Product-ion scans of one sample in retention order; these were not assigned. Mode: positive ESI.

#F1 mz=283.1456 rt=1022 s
ProductMz,I %
109.1211,10
111.1374,7
137.1245,13
153.1164,4
155.1666,3
157.1917,5
163.2120,9
171.1726,10
221.2080,3
223.2643,8
227.1734,100
248.2769,6
251.2581,5

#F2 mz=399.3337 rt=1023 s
ProductMz,I %
199.1455,12
299.2645,77
325.2921,4
339.3963,8
341.4178,100
343.3148,5
354.4153,5
381.4026,33
382.3417,6

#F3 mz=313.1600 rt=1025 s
ProductMz,I %
91.1159,19
149.1284,29
193.2034,38
217.2394,62
218.1599,3
235.2178,22
257.3060,62
258.1476,4
271.3102,7
295.3125,100
296.1574,12

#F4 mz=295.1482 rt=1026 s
ProductMz,I %
91.1212,16
179.1124,4
217.1988,100
218.1099,3
235.2367,3
277.3340,46

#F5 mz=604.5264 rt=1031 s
ProductMz,I %
140.1433,38
277.2163,4
353.2655,7
380.2765,8
465.3906,12
492.4018,42
604.5276,100

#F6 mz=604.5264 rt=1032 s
ProductMz,I %
353.3784,5
380.4078,15
491.8126,5
492.5910,100
493.1996,7
587.6078,10

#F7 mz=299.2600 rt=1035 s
ProductMz,I %
123.0766,3
135.1249,37
149.0516,16
159.1554,5
163.1353,3
211.2568,4
215.2357,5
220.2312,4
239.1444,9
253.2692,57
254.2670,3
257.2912,10
272.2253,4
281.2872,100

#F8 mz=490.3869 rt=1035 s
ProductMz,I %
136.0523,3
140.1065,1
156.1382,1
223.1291,1
335.2552,3
361.2704,1
377.2537,4
378.2611,13
406.3059,1
472.3531,1
490.3859,100

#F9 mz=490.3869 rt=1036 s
ProductMz,I %
223.1956,6
249.2400,4
335.3508,22
361.4011,7
377.2986,22
378.3571,100
379.3240,4
430.4482,3
434.4503,4
445.4231,5
472.4639,25
473.4049,11

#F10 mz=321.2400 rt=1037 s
ProductMz,I %
95.1244,28
119.1588,23
123.1653,56
125.0381,38
149.1262,55
167.2143,31
177.2136,45
209.2267,34
223.2784,52
247.2776,35
251.2538,23
265.3247,100
285.3542,77
302.3482,65

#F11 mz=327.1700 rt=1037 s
ProductMz,I %
105.0770,7
205.1474,48
205.7668,4
221.1840,3
231.1745,20
249.2221,10
309.2551,100

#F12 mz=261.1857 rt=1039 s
ProductMz,I %
121.1392,5
139.1437,15
149.1359,20
151.1273,5
177.1401,100
177.9004,5
215.1693,5
216.0336,4
243.2689,82
244.1130,7

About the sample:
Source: Homo sapiens
Acquired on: LTQ Orbitrap Velos
Preparation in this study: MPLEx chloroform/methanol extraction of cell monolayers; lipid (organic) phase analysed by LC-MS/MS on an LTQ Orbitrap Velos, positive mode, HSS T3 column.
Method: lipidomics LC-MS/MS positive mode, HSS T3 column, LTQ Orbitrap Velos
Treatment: mock infection
Time: 48 h
Material: primary human airway epithelial cells
Dataset: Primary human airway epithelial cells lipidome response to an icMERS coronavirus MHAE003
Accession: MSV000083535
